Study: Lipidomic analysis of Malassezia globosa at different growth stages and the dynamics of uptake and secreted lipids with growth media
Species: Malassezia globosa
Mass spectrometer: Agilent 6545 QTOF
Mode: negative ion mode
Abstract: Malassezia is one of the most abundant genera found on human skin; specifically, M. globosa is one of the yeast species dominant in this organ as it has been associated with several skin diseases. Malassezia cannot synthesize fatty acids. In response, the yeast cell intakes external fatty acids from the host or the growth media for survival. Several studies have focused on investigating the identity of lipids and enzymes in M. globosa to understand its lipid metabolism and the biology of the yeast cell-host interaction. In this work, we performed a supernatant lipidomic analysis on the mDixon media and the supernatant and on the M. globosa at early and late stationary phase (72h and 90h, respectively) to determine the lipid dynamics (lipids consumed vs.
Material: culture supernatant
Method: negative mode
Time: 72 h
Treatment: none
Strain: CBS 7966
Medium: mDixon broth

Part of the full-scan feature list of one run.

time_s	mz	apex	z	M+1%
1185	473.313	2.2e3	-	-
1185	297.154	1.0e3	-	-
1185	415.318	1.2e3	-	-
1185	291.051	1.2e3	-	-
1185	429.268	9.7e2	-	-
1187	128.999	1.5e3	-	-
1187	189.022	1.1e3	-	-
1188	501.307	1.1e3	-	-
1188	694.640	1.2e3	1	49
1188	339.328	9.4e2	-	-
1189	713.622	9.8e2	-	-
1189	144.053	8.9e2	-	-
1189	825.630	1.2e3	-	-
1189	134.895	1.3e3	-	-
1191	157.011	1.8e3	-	-
1191	204.018	1.7e3	-	-
1192	128.999	1.0e3	-	-
1193	461.328	9.3e2	-	-
1194	235.022	9.8e2	-	-
1194	128.002	1.1e3	-	-
1195	429.303	1.0e3	-	-
1195	339.329	9.3e2	-	-
1196	756.627	1.1e3	-	-
1196	232.012	1.1e3	-	-
1196	1612.375	1.1e3	1	103
1196	444.321	1.1e3	-	-
1196	165.041	2.2e3	-	-
1196	240.061	9.7e2	-	-
1196	149.009	9.5e2	-	-
1197	313.079	1.8e3	-	-
1197	769.622	9.7e2	-	-
1197	314.080	9.0e2	-	-
1197	1613.381	1.3e3	-	-
1197	312.173	1.5e3	-	-
1198	175.874	1.1e3	-	-
1198	335.013	1.1e3	-	-
1198	104.997	1.7e3	-	-
1198	105.017	1.2e3	-	-
1198	461.329	9.8e2	-	-
1199	102.005	1.3e3	-	-
1199	206.014	1.2e3	-	-
1200	415.321	1.8e3	-	-
1200	207.011	1.0e3	-	-
1201	490.315	9.8e2	-	-
1201	458.319	9.8e2	-	-
1203	202.019	1.6e3	-	-
1203	218.928	1.8e3	-	-
1204	234.028	1.0e3	-	-
1204	461.332	9.6e2	-	-
1204	247.061	9.0e2	-	-
1205	558.331	1.1e3	-	-
1206	559.327	1.1e3	-	-
1206	217.011	8.9e2	-	-
1207	460.315	2.2e3	-	-
1207	112.007	1.5e3	-	-
1207	163.004	1.2e3	-	-
1207	128.998	1.7e3	-	-
1208	234.026	1.1e3	-	-
1208	529.464	9.1e2	-	-
1210	235.023	1.0e3	-	-
1210	104.001	1.1e3	-	-
1210	139.007	1.5e3	-	-
1210	340.204	9.2e2	-	-
1211	517.321	1.4e3	-	-
1211	415.318	1.2e3	-	-
1211	460.334	9.1e2	-	-
1212	559.329	1.3e3	-	-
1212	190.019	1.3e3	-	-
1212	459.315	1.7e3	-	-
1213	170.833	1.2e3	-	-
1214	168.836	1.2e3	-	-
1214	142.925	9.4e2	-	-
1214	501.307	1.2e3	-	-
1214	335.013	1.1e3	-	-
1214	503.322	9.1e2	-	-
1214	558.332	1.1e3	-	-
1214	174.956	9.0e2	-	-
1215	490.319	1.0e3	-	-
1215	607.461	9.5e2	-	-
1215	557.370	9.1e2	-	-
1216	174.007	1.6e3	-	-
1216	462.313	1.4e3	-	-
1217	201.022	1.2e3	-	-
1217	824.632	9.1e2	-	-
1218	118.996	1.9e3	-	-
1218	192.015	1.0e3	-	-
1219	186.956	1.2e3	-	-
1219	104.997	1.8e3	-	-
1219	501.307	1.1e3	-	-
1220	149.005	1.0e3	-	-
1221	429.302	1.3e3	-	-
1221	206.014	1.2e3	-	-
1221	1524.356	1.0e3	1	77
1222	381.233	1.1e3	-	-
1222	529.322	1.0e3	-	-
1222	309.175	1.3e3	-	-
1223	1176.786	9.2e2	-	-
1224	202.019	1.5e3	-	-
1224	116.928	1.5e3	-	-
1224	248.971	1.0e3	-	-
1224	148.008	9.6e2	-	-
1224	429.304	1.8e3	-	-
1224	461.329	1.4e3	-	-
1225	460.333	1.1e3	-	-
1226	219.049	1.9e3	-	-
1226	175.873	8.9e2	-	-
1226	102.005	1.2e3	-	-
1227	1383.315	1.1e3	1	82
1228	490.321	9.5e2	-	-
1228	1379.318	1.9e3	-	-
1228	371.068	1.2e3	-	-
1228	444.355	9.6e2	-	-
1229	415.320	1.5e3	-	-
1229	1493.311	1.3e3	1	116
1229	462.315	1.2e3	-	-
1229	116.026	9.0e2	-	-
1229	1380.318	2.2e3	1	97
1229	113.003	1.5e3	-	-
1229	297.048	1.2e3	-	-
1229	297.154	9.6e2	-	-
1229	490.314	9.5e2	-	-
1230	139.007	1.6e3	-	-
1230	1496.311	1.1e3	1	80
1230	144.052	9.2e2	-	-
1230	532.320	9.9e2	-	-
1230	725.643	1.2e3	1	41
1231	825.630	1.2e3	-	-
1231	461.332	1.1e3	-	-
1232	709.649	9.1e2	-	-
1233	218.052	1.5e3	-	-
1234	1687.394	1.6e3	1	74
1234	447.314	1.6e3	-	-
1234	202.998	1.2e3	-	-
1234	783.565	1.2e3	-	-
1234	235.005	9.5e2	-	-
1234	134.894	1.6e3	-	-
1234	1685.396	1.1e3	-	-
1235	204.001	2.1e3	-	-
1235	945.199	1.3e3	2	90
1235	314.079	9.2e2	-	-
1235	233.009	2.1e3	-	-
1235	105.017	1.7e3	-	-
1235	429.269	1.2e3	-	-
1235	223.029	2.2e3	-	-
1235	291.050	1.8e3	-	-
1236	219.049	2.2e3	-	-
1236	1686.397	1.5e3	-	-
1236	291.052	1.2e3	-	-
1236	813.602	9.6e2	-	-
1236	275.056	1.2e3	-	-
1236	260.008	9.3e2	-	-
1236	232.013	2.0e3	-	-
1236	474.316	1.3e3	-	-
1236	290.054	1.2e3	-	-
1236	191.000	9.6e2	-	-
1236	371.066	9.2e2	-	-
1237	186.007	2.0e3	-	-
1237	457.301	1.7e3	-	-
1237	161.005	1.4e3	-	-
1237	946.200	1.2e3	-	-
1237	115.002	1.3e3	-	-
1237	261.004	1.1e3	-	-
1238	543.318	1.2e3	1	38
1238	156.014	1.3e3	-	-
1239	128.998	1.5e3	-	-
1239	399.313	9.5e2	-	-
1240	415.320	1.6e3	-	-
1240	145.049	1.2e3	-	-
1240	144.053	1.0e3	-	-
1240	248.971	1.2e3	-	-
1241	453.292	1.2e3	-	-
1241	559.327	9.6e2	-	-
1241	218.053	1.6e3	-	-
1242	284.269	1.1e3	-	-
1243	558.315	9.4e2	-	-
1244	542.320	1.0e3	-	-
1244	201.055	9.1e2	-	-
1244	461.331	1.0e3	-	-
1244	161.005	1.3e3	-	-
1244	731.626	9.0e2	-	-
1245	102.005	1.1e3	-	-
1245	747.619	1.0e3	-	-
1245	219.029	9.5e2	-	-
1247	458.317	9.8e2	-	-
1247	429.304	1.5e3	-	-
1247	255.235	1.2e3	-	-
1247	205.052	9.0e2	-	-
1248	104.021	9.5e2	-	-
1249	501.308	1.4e3	-	-
1249	115.001	1.0e3	-	-
1250	128.002	1.4e3	-	-
1250	248.972	1.0e3	-	-
1250	139.007	1.6e3	-	-
1251	415.307	1.5e3	-	-
1251	234.026	1.2e3	-	-
1251	235.022	9.1e2	-	-
1253	558.333	9.5e2	-	-
1253	216.017	1.2e3	-	-
1253	218.031	9.9e2	-	-
1254	203.016	1.4e3	-	-
